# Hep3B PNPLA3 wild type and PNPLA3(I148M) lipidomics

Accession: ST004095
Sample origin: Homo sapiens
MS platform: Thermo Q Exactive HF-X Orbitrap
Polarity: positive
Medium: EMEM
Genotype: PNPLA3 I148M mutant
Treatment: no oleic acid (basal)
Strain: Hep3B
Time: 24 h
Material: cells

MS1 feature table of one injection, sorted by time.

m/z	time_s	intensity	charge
332.331	115	1.4e6	1
318.300	115	5.6e5	1
520.340	123	1.0e6	1
482.324	125	2.2e6	1
316.284	126	8.9e5	1
326.378	128	6.3e5	1
330.336	131	6.6e5	1
339.289	133	9.2e5	1
508.340	135	8.6e5	1
302.305	136	1.7e6	1
546.355	139	5.7e5	1
452.337	143	5.2e5	-
482.405	147	1.7e6	-
530.348	147	1.2e6	1
571.461	147	7.5e5	1
502.316	147	6.0e5	1
485.289	147	5.7e5	1
529.327	147	5.3e5	1
688.520	148	1.1e6	-
760.579	150	1.2e6	1
350.326	150	6.9e5	-
400.342	150	4.3e6	1
644.494	150	1.4e6	1
600.468	151	1.8e6	1
438.379	151	1.0e6	1
394.352	151	6.7e5	-
311.255	151	5.7e5	-
556.441	153	2.3e6	1
499.587	153	8.6e5	-
493.122	153	8.4e5	-
534.295	155	7.7e5	1
512.415	156	2.7e6	1
429.261	156	1.1e6	1
478.329	156	6.7e5	1
313.273	157	1.1e6	1
476.274	157	1.1e6	1
436.281	158	4.6e5	1
468.389	159	2.5e6	1
274.274	160	3.2e6	-
424.363	160	1.9e6	1
496.420	160	1.4e6	-
584.473	160	1.3e6	1
716.551	160	8.4e5	1
629.502	160	4.9e5	-
540.447	160	1.4e6	1
452.394	160	8.5e5	1
469.313	162	2.6e6	1
492.389	162	1.8e6	1
363.310	162	7.6e5	-
408.368	162	6.3e5	-
551.381	163	5.7e6	1
380.337	163	1.4e6	1
672.525	163	9.4e5	1
525.858	163	5.8e5	-
567.355	163	5.3e5	1
544.337	164	1.3e6	-
681.342	164	5.2e5	-
246.243	165	5.1e5	-
628.499	166	1.2e6	-
486.346	166	9.2e5	-
336.310	166	6.0e5	-
509.334	166	6.0e5	1
594.376	166	4.8e5	1
360.362	168	7.6e5	1
420.332	173	8.9e5	1
425.287	173	5.3e5	1
650.439	175	5.4e5	1
654.332	175	1.3e6	1
637.305	175	9.6e5	1
682.365	175	7.1e5	1
376.263	178	6.8e5	-
480.345	182	1.7e6	1
603.497	186	7.0e5	2
482.361	189	1.5e6	1
344.316	191	4.7e5	1
510.356	193	5.5e6	1
408.293	194	3.5e6	1
470.215	194	7.2e5	1
468.308	196	7.4e5	1
358.368	198	5.5e5	1
508.376	198	5.2e5	1
536.371	200	6.1e5	1
554.176	208	9.2e5	1
371.101	208	5.9e5	1
672.525	225	1.3e6	-
628.499	228	1.8e6	1
650.439	229	2.3e6	1
428.373	230	9.8e5	1
584.473	233	2.3e6	1
540.447	235	2.7e6	1
520.879	238	6.4e5	-
527.898	238	6.3e5	-
546.353	239	6.1e6	1
496.421	239	2.7e6	1
676.455	239	6.2e5	1
562.327	241	5.3e5	1
504.306	243	1.6e6	1
379.282	243	1.1e6	1
352.246	243	6.4e5	-
550.387	244	3.3e6	1
452.394	244	1.6e6	1
341.305	244	1.1e6	1
464.314	244	5.0e5	-
408.368	248	1.0e6	1
508.340	250	7.2e5	1
430.364	271	1.5e6	1
408.308	271	6.3e5	1
431.384	272	1.5e6	1
228.196	272	8.3e5	1
226.180	272	6.9e5	1
538.387	272	6.4e5	1
508.376	284	7.8e5	1
466.329	288	6.3e5	1
628.195	295	1.1e6	1
510.392	295	8.2e5	1
538.387	296	1.7e6	1
431.384	301	9.3e5	1
228.196	301	9.0e5	1
430.364	301	8.9e5	1
748.684	312	6.6e5	1
284.295	320	8.2e5	1
352.245	322	5.1e5	-
429.210	323	1.1e6	1
452.286	323	5.2e5	1
746.678	331	4.7e6	1
745.656	333	4.7e6	-
725.687	333	7.5e5	-
739.572	334	5.7e5	-
435.321	343	4.5e6	1
450.357	345	1.7e6	1
819.516	346	3.0e6	1
464.337	346	1.8e6	1
209.081	346	1.6e6	1
279.159	346	1.4e6	1
490.389	346	5.0e5	1
422.326	346	4.9e5	1
798.587	347	4.2e6	1
464.373	348	1.1e6	1
520.436	348	1.0e6	1
393.297	357	7.6e5	1
552.402	363	2.2e6	1
510.355	367	6.6e5	1
740.577	369	4.7e5	1
746.676	370	4.7e6	1
724.604	370	3.1e6	1
665.597	370	2.0e6	-
718.646	371	1.3e6	1
527.435	372	7.7e5	-
759.672	372	5.3e5	1
745.656	373	6.7e6	-
723.601	373	6.4e6	-
683.608	373	1.9e6	1
699.603	373	1.5e6	1
666.601	373	1.0e6	1
739.574	373	9.6e5	-
760.692	373	4.8e5	-
743.641	373	4.6e5	-
725.687	374	1.6e6	-
702.536	374	1.5e6	1
663.640	374	5.1e5	1
926.688	375	6.2e5	2
367.336	377	6.3e5	1
747.566	377	4.6e5	-
726.692	378	6.5e5	-
401.341	381	5.6e5	1
702.214	384	1.8e6	1
729.224	384	5.6e5	1
746.673	391	4.9e6	1
526.431	391	2.5e6	-
665.598	391	2.4e6	1
658.510	391	2.1e6	-
721.585	391	5.1e5	1
570.457	392	2.6e6	1
614.484	392	2.5e6	1
482.405	392	1.8e6	-
699.603	392	1.7e6	-
739.573	392	1.2e6	1
684.612	392	1.1e6	-
790.588	392	7.7e5	-
759.672	392	6.5e5	1
743.640	392	5.4e5	-
984.729	392	4.7e5	2
718.646	394	1.5e6	1
662.497	394	5.4e5	3
683.608	395	2.1e6	-
700.607	395	8.7e5	-
703.628	398	5.0e6	1
725.687	398	1.5e6	1
312.326	398	7.9e5	-
679.635	398	4.7e5	-
716.551	398	8.8e5	-
438.379	398	8.5e5	-
659.513	398	8.0e5	1
663.640	398	5.1e5	-
483.408	398	5.1e5	-
681.844	402	4.6e5	3
683.657	403	1.2e6	-
536.407	404	4.7e5	1
494.360	406	1.9e6	1
538.423	412	1.2e6	1
482.324	413	7.6e5	1
859.605	424	6.5e5	1
441.297	425	4.2e6	1
419.315	425	3.6e6	1
464.373	425	2.1e6	1
463.353	425	1.0e6	-
384.326	425	4.7e5	-
457.271	426	1.2e6	1
729.650	426	1.1e6	1
760.692	426	7.3e5	-
352.246	429	5.3e5	1
338.341	437	1.7e6	1
470.420	437	1.0e6	1
492.402	437	8.8e5	1
360.323	437	6.1e5	1
647.512	443	4.7e5	1
776.232	446	1.3e6	-
777.233	446	1.0e6	-
729.650	446	9.6e5	-
778.231	446	8.8e5	1
344.295	446	5.4e5	1
803.243	446	5.1e5	1
867.517	450	3.3e6	1
889.499	450	2.0e6	1
849.506	450	5.9e5	1
911.481	450	4.7e5	1
730.653	451	5.2e5	1
774.710	451	4.9e5	-
772.548	452	5.1e5	1
673.528	455	1.8e6	1
606.449	455	1.2e6	1
810.527	456	2.5e6	1
311.258	456	1.1e6	1
793.501	456	6.7e5	1
564.402	456	6.7e5	1
651.479	458	7.4e5	-
650.475	462	1.9e6	-
814.559	462	8.5e5	-
580.434	463	8.9e5	1
538.387	465	1.2e6	1
860.543	466	6.4e5	1
886.559	472	9.1e5	1
337.273	475	5.6e5	1
836.544	476	1.4e6	1
778.513	485	6.0e5	1
661.528	489	1.1e6	1
746.671	495	1.6e6	-
824.542	495	8.0e5	1
780.554	495	4.7e5	1
822.564	496	9.2e5	1
325.273	496	4.6e5	1
798.564	498	2.9e6	1
886.559	498	1.7e6	1
824.579	498	9.2e5	1
387.289	498	5.3e5	1
862.559	498	4.9e5	1
852.553	502	1.4e6	1
676.491	504	2.3e6	1
597.487	504	5.2e5	1
874.543	504	4.8e5	1
772.549	505	5.9e5	1
776.576	506	7.6e5	1
800.576	506	7.2e5	1
719.570	506	6.2e5	-
664.491	507	1.1e6	1
687.543	510	9.3e5	1
764.522	510	4.8e5	1
522.392	511	6.9e5	1
788.545	511	4.8e5	1
774.504	512	1.4e6	1
746.667	513	1.7e6	-
850.251	513	9.5e5	1
717.554	517	2.2e6	1
679.575	517	1.3e6	-
430.379	517	1.1e6	1
429.373	518	1.5e6	-
469.365	518	9.3e5	1
702.649	518	6.4e5	-
448.391	518	5.8e5	1
710.475	519	3.1e6	1
680.578	520	5.8e5	1
271.151	520	7.2e5	-
888.575	522	5.8e5	1
746.674	523	1.8e6	-
828.554	524	2.2e6	1
352.245	524	6.1e5	1
566.454	525	2.7e6	1
690.506	526	2.1e6	-
817.498	526	1.4e6	1
777.507	526	4.9e5	-
313.273	527	4.5e6	1
795.516	527	2.7e6	1
639.582	527	1.2e6	1
498.451	527	9.5e5	1
520.433	528	7.7e5	-
1022.662	528	7.0e5	1
657.593	529	5.3e6	1
595.472	529	1.5e6	1
801.523	529	1.5e6	1
758.472	529	1.2e6	1
701.496	529	5.4e5	-
822.568	529	5.0e5	-
874.543	530	2.8e6	1
597.488	530	2.5e6	1
857.517	530	8.7e5	1
674.619	530	7.9e5	-
290.269	530	5.3e5	-
285.242	531	6.7e5	1
717.611	531	4.9e5	-
854.569	532	2.7e6	-
804.523	532	5.9e5	-
859.482	534	8.1e5	1
721.501	534	6.3e5	1
843.514	535	5.5e6	1
702.507	535	5.4e6	-
722.533	535	1.9e6	-
855.572	535	1.6e6	1
738.529	535	1.5e6	1
637.624	535	1.3e6	1
865.496	535	9.0e5	1
712.527	535	6.8e5	1
751.568	535	6.4e5	-
573.488	535	5.9e5	1
866.591	536	6.4e5	1
860.609	536	6.3e5	1
1659.086	536	5.2e5	1
900.559	537	2.0e6	1
623.503	537	1.6e6	1
697.525	538	3.8e6	1
703.510	538	2.4e6	-
803.522	538	2.0e6	-
878.569	538	1.8e6	1
883.533	538	7.3e5	1
649.519	538	4.8e5	-
782.496	540	4.8e6	1
597.487	540	5.0e5	-
713.496	540	4.8e5	1
772.548	543	7.8e5	-
747.517	545	1.8e6	1
679.570	545	8.1e5	1
674.620	545	6.0e5	-
764.544	546	4.8e6	1
657.592	546	4.4e6	1
311.258	546	3.4e6	1
683.608	546	2.1e6	1
639.582	546	1.1e6	1
769.499	546	1.0e6	1
808.512	548	1.1e6	1
888.560	548	6.4e5	-
684.515	549	4.7e5	1
611.504	549	4.6e5	1
800.519	550	3.4e6	1
691.510	550	1.0e6	1
717.466	550	9.1e5	-
750.503	550	6.6e5	-
814.558	551	1.2e6	1
637.624	551	1.0e6	-
1153.720	551	8.1e5	1
727.645	551	4.9e5	-
786.525	551	4.9e5	-
768.476	552	7.2e5	-
1356.005	552	7.1e5	1
365.305	552	4.7e5	-
864.575	552	1.1e6	1
716.463	553	1.8e6	-
678.453	553	1.0e6	-
673.371	554	1.1e6	-
836.463	554	5.4e5	-
750.564	555	1.9e6	1
683.702	555	1.1e6	-
800.579	555	9.4e5	-
758.472	555	9.4e5	1
595.472	555	9.2e5	1
707.020	555	5.6e5	-
696.159	555	5.3e5	-
856.575	556	1.2e6	-
826.592	557	5.4e5	-
826.536	558	2.7e6	1
801.586	558	4.8e5	-
824.580	559	1.6e6	1
682.561	559	7.9e5	-
634.480	559	7.4e5	-
636.459	559	7.2e5	-
700.570	559	5.8e5	-
1382.021	560	6.2e5	1
822.567	560	5.9e5	-
789.522	560	5.4e5	-
788.476	560	4.8e5	-
840.574	561	1.7e6	1
387.289	561	8.2e5	1
705.467	561	7.4e5	-
1010.663	561	6.7e5	1
748.554	562	1.9e6	-
828.542	562	5.4e5	-
742.477	563	2.7e6	-
710.017	563	1.5e6	-
699.091	563	1.3e6	-
758.497	563	5.8e5	-
711.034	563	5.7e5	-
1408.037	564	1.3e6	1
